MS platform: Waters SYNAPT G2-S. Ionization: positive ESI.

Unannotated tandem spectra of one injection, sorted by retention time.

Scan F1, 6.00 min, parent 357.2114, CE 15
peak  Product m/z  I
1  339.7850  14
2  294.8269  17
3  276.8322  32
4  275.1276  20
5  271.1454  20
6  261.7990  20
7  256.8458  20
8  254.8390  28
9  236.8563  14
10  206.9026  100
11  199.9276  17
12  179.0827  17
13  140.9568  20
14  123.0428  20

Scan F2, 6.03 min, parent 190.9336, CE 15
peak  Product m/z  I
1  167.9005  39
2  161.1250  27
3  150.9139  37
4  146.1004  19
5  145.0463  56
6  135.0420  100
7  132.9043  46
8  127.9154  26
9  122.9694  17
10  108.0536  25
11  107.9605  28
12  107.0512  37
13  107.0475  24
14  100.9477  24

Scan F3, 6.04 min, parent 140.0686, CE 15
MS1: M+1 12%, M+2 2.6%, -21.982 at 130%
peak  Product m/z  I
1  140.0709  100
2  101.9530  100

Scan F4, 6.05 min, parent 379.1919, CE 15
peak  Product m/z  I
1  379.1945  100
2  367.9172  17
3  345.1743  11
4  320.8538  12
5  318.8512  16
6  291.8051  13
7  281.8025  16
8  277.8809  16
9  273.9140  19
10  271.8029  11
11  252.8646  17
12  184.8968  20
13  163.0866  14
14  158.9277  15

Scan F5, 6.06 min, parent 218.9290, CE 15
peak  Product m/z  I
1  205.1030  37
2  205.0818  51
3  201.0436  35
4  174.1051  53
5  163.9200  39
6  161.0811  60
7  155.0804  35
8  150.9088  53
9  145.0651  88
10  133.9103  100
11  119.0856  93

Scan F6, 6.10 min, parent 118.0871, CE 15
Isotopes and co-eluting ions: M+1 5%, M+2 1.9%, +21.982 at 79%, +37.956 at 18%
peak  Product m/z  I
1  118.0885  61
2  107.5989  100
3  107.1615  56
4  104.7338  92
5  103.7714  53

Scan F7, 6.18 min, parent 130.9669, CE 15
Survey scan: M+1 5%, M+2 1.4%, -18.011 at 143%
peak  Product m/z  I
1  129.2589  100
2  103.0536  71

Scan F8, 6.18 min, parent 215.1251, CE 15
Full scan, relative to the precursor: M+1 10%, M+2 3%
peak  Product m/z  I
1  201.1101  42
2  201.0495  71
3  191.8921  53
4  189.0657  31
5  161.0825  36
6  152.0191  49
7  148.9327  36
8  142.9606  40
9  140.9159  80
10  139.8867  44
11  133.0656  37
12  126.0903  71
13  119.0579  100
14  116.9345  42

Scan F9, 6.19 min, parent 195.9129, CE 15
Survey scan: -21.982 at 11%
peak  Product m/z  I
1  156.9801  53
2  156.9719  53
3  156.8887  29
4  154.9837  100
5  144.8632  83
6  138.9673  24
7  138.9589  33
8  138.9496  97
9  136.9764  37
10  136.9700  41
11  126.0482  36
12  120.9548  34
13  117.9330  24

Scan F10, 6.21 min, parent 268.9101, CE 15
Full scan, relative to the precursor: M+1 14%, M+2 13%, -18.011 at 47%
peak  Product m/z  I
1  259.9640  98
2  243.7650  91
3  226.9270  84
4  222.8486  61
5  216.8025  68
6  212.8654  64
7  211.8870  70
8  208.8761  52
9  208.1345  66
10  194.8597  82
11  192.8736  84
12  178.9064  82
13  162.9612  98
14  147.9956  100

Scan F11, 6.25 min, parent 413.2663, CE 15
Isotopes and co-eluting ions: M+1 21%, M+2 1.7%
peak  Product m/z  I
1  327.8091  100
2  325.8154  47
3  314.8436  49
4  311.8419  57
5  311.8264  62
6  302.0474  62
7  294.8901  47
8  275.8339  47
9  254.8462  47
10  249.8400  47
11  238.0890  49
12  236.8798  55
13  228.8987  51
14  141.9576  83

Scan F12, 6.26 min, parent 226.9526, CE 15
peak  Product m/z  I
1  190.9305  20
2  181.8838  15
3  167.0661  18
4  156.8924  18
5  152.9183  13
6  150.9122  17
7  149.9069  100
8  146.9217  13
9  140.9152  13
10  133.9016  13
11  132.9052  68
12  131.0881  22
13  127.8659  13
14  123.1333  17

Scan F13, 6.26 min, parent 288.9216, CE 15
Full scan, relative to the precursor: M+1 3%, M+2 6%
peak  Product m/z  I
1  249.9959  57
2  249.8310  90
3  232.8331  67
4  230.8805  49
5  228.8788  47
6  224.9146  49
7  212.8717  79
8  212.8654  47
9  211.8702  100
10  210.8390  67
11  207.8791  41
12  195.0860  43
13  193.8717  94
14  132.8985  71

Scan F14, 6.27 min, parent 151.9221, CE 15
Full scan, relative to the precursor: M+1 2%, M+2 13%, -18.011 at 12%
peak  Product m/z  I
1  136.9729  100
2  135.0673  53

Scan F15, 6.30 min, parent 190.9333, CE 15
peak  Product m/z  I
1  186.9053  19
2  174.8769  19
3  168.9315  18
4  159.9425  66
5  158.8873  19
6  156.9747  23
7  136.9323  21
8  135.0470  21
9  132.9051  33
10  120.0799  62
11  111.8925  24
12  107.0502  100
13  104.9740  24
14  101.0744  17

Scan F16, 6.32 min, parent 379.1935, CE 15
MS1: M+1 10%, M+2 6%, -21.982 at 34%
peak  Product m/z  I
1  379.1912  82
2  342.2503  100
3  298.8057  51
4  281.7901  68
5  227.8177  74
6  217.1016  42
7  206.8374  47
8  186.8873  49
9  186.8813  60
10  186.1262  51
11  174.8759  81
12  149.9841  51
13  110.0692  51
14  110.0616  39

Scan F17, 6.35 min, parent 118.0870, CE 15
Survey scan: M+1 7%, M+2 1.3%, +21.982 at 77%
peak  Product m/z  I
1  110.8178  100

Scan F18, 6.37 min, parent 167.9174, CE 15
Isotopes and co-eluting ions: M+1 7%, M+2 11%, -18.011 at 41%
peak  Product m/z  I
1  158.8490  37
2  150.0389  37
3  141.9888  79
4  133.1187  58
5  122.9539  42
6  119.0332  55
7  116.9288  42
8  112.9582  100
9  112.9542  69
10  110.9616  53

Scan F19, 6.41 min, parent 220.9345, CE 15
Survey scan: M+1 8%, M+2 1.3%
peak  Product m/z  I
1  218.0898  15
2  215.8315  20
3  187.1103  14
4  156.9718  20
5  151.0057  19
6  148.9232  31
7  140.9750  26
8  140.0492  14
9  138.9653  17
10  133.9114  100
11  132.9028  29
12  121.9540  13
13  120.9560  64
14  111.0686  22

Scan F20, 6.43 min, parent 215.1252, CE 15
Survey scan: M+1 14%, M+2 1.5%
peak  Product m/z  I
1  215.1286  100
2  205.9449  48
3  201.0448  41
4  198.0316  31
5  184.9045  31
6  175.9101  31
7  172.0902  57
8  166.8924  41
9  158.9261  30
10  148.0013  35
11  142.0409  59
12  138.9865  50
13  128.8738  55
14  112.9212  30

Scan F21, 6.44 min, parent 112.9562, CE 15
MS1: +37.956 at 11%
peak  Product m/z  I
1  104.9054  100

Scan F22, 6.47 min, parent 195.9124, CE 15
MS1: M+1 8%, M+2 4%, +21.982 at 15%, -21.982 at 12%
peak  Product m/z  I
1  193.0916  57
2  168.9226  36
3  157.8905  38
4  156.9800  42
5  154.9896  80
6  154.9824  48
7  153.0698  44
8  140.9153  100
9  138.9530  38
10  136.9278  40
11  135.0454  36
12  133.9150  36
13  133.9033  47
14  122.9492  72

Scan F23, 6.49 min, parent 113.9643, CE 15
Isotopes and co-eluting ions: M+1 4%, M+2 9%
peak  Product m/z  I
1  102.7503  80
2  101.3280  100
3  101.2818  91

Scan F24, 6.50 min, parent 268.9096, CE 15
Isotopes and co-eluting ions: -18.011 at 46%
peak  Product m/z  I
1  251.0570  51
2  250.9027  55
3  235.0569  47
4  228.8898  100
5  227.2758  47
6  210.8839  53
7  184.9323  51
8  172.9990  45
9  159.0130  55
10  157.8951  69
11  148.9415  82
12  147.9993  43
13  127.9921  43
14  127.8657  45

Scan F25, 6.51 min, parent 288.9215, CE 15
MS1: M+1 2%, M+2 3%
peak  Product m/z  I
1  273.9382  39
2  263.1219  38
3  251.8889  36
4  220.9182  39
5  217.8406  62
6  212.8691  46
7  209.8357  36
8  206.9006  39
9  206.0243  44
10  197.0080  46
11  169.0858  100
12  156.8897  44
13  148.9353  44
14  128.9433  46

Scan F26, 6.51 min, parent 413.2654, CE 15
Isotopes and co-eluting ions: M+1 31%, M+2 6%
peak  Product m/z  I
1  413.2692  100
2  381.2528  41
3  351.1891  35
4  350.7609  32
5  339.8244  44
6  329.8017  50
7  304.2099  30
8  293.8246  35
9  291.1700  29
10  290.8085  27
11  267.8487  32
12  249.8360  55
13  232.9281  27
14  169.8431  26

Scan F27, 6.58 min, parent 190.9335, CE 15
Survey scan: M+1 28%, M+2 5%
peak  Product m/z  I
1  181.1626  13
2  180.0855  12
3  176.1439  14
4  176.1062  12
5  135.0660  12
6  135.0438  17
7  134.8946  14
8  132.9056  67
9  107.0493  100
10  104.9526  12

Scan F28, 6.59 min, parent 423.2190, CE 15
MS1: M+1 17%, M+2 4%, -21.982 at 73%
peak  Product m/z  I
1  423.2248  34
2  423.2162  100
3  386.0643  7
4  385.7596  7
5  384.7871  8
6  374.9420  8
7  335.1918  8
8  326.7984  12
9  276.8413  7
10  264.8039  12
11  245.8297  9
12  241.8707  8
13  205.0023  7
14  156.1809  8

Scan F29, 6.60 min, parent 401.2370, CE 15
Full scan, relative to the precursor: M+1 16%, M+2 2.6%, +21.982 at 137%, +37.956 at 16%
peak  Product m/z  I
1  367.8376  37
2  337.8016  42
3  322.9910  35
4  316.2661  48
5  314.8785  35
6  256.9348  63
7  230.0444  39
8  223.7699  39
9  215.9715  44
10  214.9133  35
11  200.0389  37
12  196.8903  100
13  158.9267  63
14  140.9174  55

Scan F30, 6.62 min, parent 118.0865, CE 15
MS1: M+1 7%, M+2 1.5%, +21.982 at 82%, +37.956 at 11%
peak  Product m/z  I
1  118.0846  100
2  107.6021  19

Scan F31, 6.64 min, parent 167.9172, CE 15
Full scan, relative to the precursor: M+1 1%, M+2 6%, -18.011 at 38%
peak  Product m/z  I
1  155.1544  33
2  133.0580  50
3  121.0975  33
4  112.9561  100

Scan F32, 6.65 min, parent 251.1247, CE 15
peak  Product m/z  I
1  226.1012  17
2  212.9244  11
3  190.9310  9
4  176.8966  11
5  171.8782  11
6  167.9185  38
7  162.9634  8
8  150.9107  24
9  149.9074  100
10  134.9094  10
11  133.9068  13
12  132.9061  32
13  132.9021  36
14  123.0559  8

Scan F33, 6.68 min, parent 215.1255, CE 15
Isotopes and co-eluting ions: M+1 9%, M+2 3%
peak  Product m/z  I
1  215.1288  100
2  178.8284  43
3  171.1389  48
4  159.0888  40
5  156.8926  31
6  152.1328  31
7  141.0063  47
8  136.9329  37
9  134.9022  46
10  134.0054  71
11  131.9736  37
12  131.0735  54
13  118.9188  48
14  100.9312  39

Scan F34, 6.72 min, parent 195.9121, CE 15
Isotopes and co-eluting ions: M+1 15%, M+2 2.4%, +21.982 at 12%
peak  Product m/z  I
1  176.9019  31
2  174.9895  29
3  159.9707  30
4  154.9810  23
5  138.9621  50
6  136.9845  22
7  136.9738  100
8  120.9558  53
9  118.9796  35
10  116.9080  51
11  113.9618  29
12  111.9896  41
13  108.0536  36
14  106.9953  33

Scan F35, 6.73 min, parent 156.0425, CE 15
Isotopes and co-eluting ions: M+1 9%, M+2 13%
peak  Product m/z  I
1  139.7942  95
2  128.0638  100

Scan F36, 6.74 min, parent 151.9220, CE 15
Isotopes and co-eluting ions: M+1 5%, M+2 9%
peak  Product m/z  I
1  113.9649  100

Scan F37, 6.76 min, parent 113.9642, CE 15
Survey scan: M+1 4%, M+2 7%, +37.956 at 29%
peak  Product m/z  I
1  108.4849  81
2  104.8359  100
3  100.6119  95

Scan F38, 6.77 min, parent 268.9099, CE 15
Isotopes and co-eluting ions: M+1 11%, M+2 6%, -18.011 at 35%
peak  Product m/z  I
1  252.1128  48
2  233.8621  46
3  232.1126  41
4  226.8929  29
5  211.8789  40
6  206.9016  100
7  198.9314  46
8  195.0901  33
9  178.2151  31
10  177.0591  67
11  169.8682  39
12  165.9227  48
13  160.9174  34
14  114.9185  29

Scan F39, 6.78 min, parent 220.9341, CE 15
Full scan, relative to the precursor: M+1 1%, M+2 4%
peak  Product m/z  I
1  201.0726  41
2  188.1232  52
3  166.0661  100
4  161.0384  41
5  150.9190  39
6  149.9122  34
7  147.9034  36
8  140.9581  32
9  138.9283  39
10  133.9144  34
11  129.9030  43
12  107.0608  50

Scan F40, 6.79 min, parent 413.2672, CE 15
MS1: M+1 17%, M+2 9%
peak  Product m/z  I
1  413.2681  46
2  397.2587  83
3  373.8090  44
4  356.8467  67
5  353.8139  74
6  352.8396  43
7  310.7968  44
8  300.9544  56
9  293.8235  93
10  283.8232  76
11  258.7961  46
12  249.8377  100
13  194.0313  56
14  175.0461  57

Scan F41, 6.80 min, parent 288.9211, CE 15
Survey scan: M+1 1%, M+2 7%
peak  Product m/z  I
1  253.8922  33
2  250.0029  31
3  233.8413  36
4  229.8703  31
5  217.8363  33
6  211.8569  31
7  210.0116  100
8  207.8768  42
9  158.9247  44
10  157.8987  53
11  156.8969  55
12  150.9206  29
13  136.9712  33
14  111.8904  49

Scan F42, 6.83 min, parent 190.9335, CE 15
peak  Product m/z  I
1  173.0797  29
2  172.8665  20
3  170.9139  15
4  162.1263  21
5  146.0832  18
6  135.0470  34
7  132.9069  63
8  129.1428  18
9  109.0761  30
10  107.0515  100

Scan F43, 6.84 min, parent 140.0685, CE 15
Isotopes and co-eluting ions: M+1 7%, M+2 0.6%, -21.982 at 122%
peak  Product m/z  I
1  110.4582  41
2  102.4590  37
3  102.0112  100
4  100.9564  56

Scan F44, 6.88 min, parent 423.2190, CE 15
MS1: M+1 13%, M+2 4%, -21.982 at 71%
peak  Product m/z  I
1  423.2243  100
2  423.2177  97
3  397.0415  46
4  377.6965  33
5  343.8111  38
6  326.7928  37
7  325.8079  41
8  308.8040  45
9  292.8841  44
10  289.8177  48
11  282.8137  37
12  261.0323  32
13  240.8767  38
14  114.0038  46

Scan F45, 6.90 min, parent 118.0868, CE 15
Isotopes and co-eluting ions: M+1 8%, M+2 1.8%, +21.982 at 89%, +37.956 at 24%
peak  Product m/z  I
1  118.0887  100
2  113.3793  33
3  111.7367  36
4  110.3557  18
5  105.2258  29
6  101.9151  28

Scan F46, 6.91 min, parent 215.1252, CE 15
peak  Product m/z  I
1  205.8769  40
2  201.0795  54
3  174.9045  52
4  172.0962  67
5  169.0919  46
6  159.9213  40
7  151.9265  71
8  141.0717  50
9  136.8981  100
10  134.0050  44
11  132.9030  75
12  128.0613  67
13  116.9346  67
14  112.0035  58

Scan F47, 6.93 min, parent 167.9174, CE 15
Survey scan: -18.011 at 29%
peak  Product m/z  I
1  153.0724  77
2  130.9651  100
3  110.9627  93

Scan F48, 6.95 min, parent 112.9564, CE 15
peak  Product m/z  I
1  100.1833  100

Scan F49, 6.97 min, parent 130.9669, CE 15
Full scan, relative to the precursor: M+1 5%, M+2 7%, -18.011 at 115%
peak  Product m/z  I
1  121.5905  87
2  112.9561  100

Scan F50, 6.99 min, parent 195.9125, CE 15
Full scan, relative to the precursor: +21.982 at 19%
peak  Product m/z  I
1  159.9875  54
2  158.9715  25
3  158.9564  22
4  157.8976  24
5  138.9625  100
6  138.9500  21
7  136.9743  21
8  124.9708  26
9  120.9533  35

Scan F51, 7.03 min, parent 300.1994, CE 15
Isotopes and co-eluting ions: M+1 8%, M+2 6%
peak  Product m/z  I
1  295.2046  53
2  264.8748  50
3  246.8724  41
4  226.9007  89
5  222.7829  76
6  216.1236  100
7  203.1096  41
8  173.8617  48
9  145.0979  62
10  144.0668  41
11  136.0851  42
12  115.0388  56
13  111.8674  67
14  105.0726  52

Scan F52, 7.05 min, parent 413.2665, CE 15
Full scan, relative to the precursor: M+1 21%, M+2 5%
peak  Product m/z  I
1  398.1382  52
2  328.8046  59
3  303.1696  100
4  301.1405  87
5  289.0927  50
6  287.7824  57
7  281.8661  57
8  257.8534  59
9  256.8458  48
10  242.1124  72
11  214.9142  54
12  212.8198  63
13  200.1092  48
14  164.9617  56

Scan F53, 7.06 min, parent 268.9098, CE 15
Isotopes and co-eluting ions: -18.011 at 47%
peak  Product m/z  I
1  224.9087  64
2  211.8234  42
3  198.9313  36
4  190.0251  71
5  183.8669  40
6  179.0178  49
7  177.8654  42
8  167.9169  38
9  165.9211  42
10  164.8279  38
11  156.9236  40
12  148.9980  45
13  127.1502  100
14  123.0669  82

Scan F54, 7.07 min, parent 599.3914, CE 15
peak  Product m/z  I
1  599.3872  91
2  524.7338  20
3  499.3027  22
4  489.2263  20
5  489.1403  25
6  426.8267  31
7  384.7383  22
8  351.8350  22
9  216.1240  100
10  195.1084  20
11  184.1696  47
12  142.1212  20
13  116.1082  37
14  110.0965  20

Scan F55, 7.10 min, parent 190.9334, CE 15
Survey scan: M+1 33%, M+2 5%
peak  Product m/z  I
1  178.0154  24
2  152.9048  28
3  150.9149  80
4  135.0421  53
5  132.9054  93
6  108.9255  22
7  107.0503  100
8  105.0675  32
9  104.9593  25

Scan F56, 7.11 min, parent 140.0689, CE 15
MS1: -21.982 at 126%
peak  Product m/z  I
1  125.0723  71
2  101.9605  100

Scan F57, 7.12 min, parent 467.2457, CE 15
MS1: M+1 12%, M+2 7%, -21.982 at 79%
peak  Product m/z  I
1  467.2467  100
2  443.4272  3
3  440.4175  2
4  434.7388  4
5  423.2166  3
6  372.7951  2
7  371.8004  3
8  347.7162  3
9  336.8577  4
10  305.7010  2
11  295.2927  2
12  199.0695  3
13  173.0661  2
14  120.0847  2

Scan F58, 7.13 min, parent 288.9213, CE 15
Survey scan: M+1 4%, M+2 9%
peak  Product m/z  I
1  251.0196  54
2  230.8436  52
3  229.8753  74
4  227.8848  48
5  220.9356  45
6  212.8734  100
7  211.8732  48
8  184.8668  68
9  174.9051  49
10  171.8616  58
11  132.9057  61
12  128.8728  80
13  126.8739  41
14  114.9040  43

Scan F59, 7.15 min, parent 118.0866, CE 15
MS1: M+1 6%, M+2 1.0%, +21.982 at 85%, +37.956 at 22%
peak  Product m/z  I
1  118.0903  100
2  111.8532  70
3  105.7168  63

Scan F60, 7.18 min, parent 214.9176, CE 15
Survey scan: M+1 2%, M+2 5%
peak  Product m/z  I
1  201.0417  52
2  200.9277  60
3  174.9682  40
4  173.1310  60
5  172.1145  62
6  158.9275  49
7  155.8593  38
8  151.9295  45
9  147.9949  100
10  136.9303  83
11  132.9074  50
12  129.8782  40
13  128.8936  67
14  118.9226  77
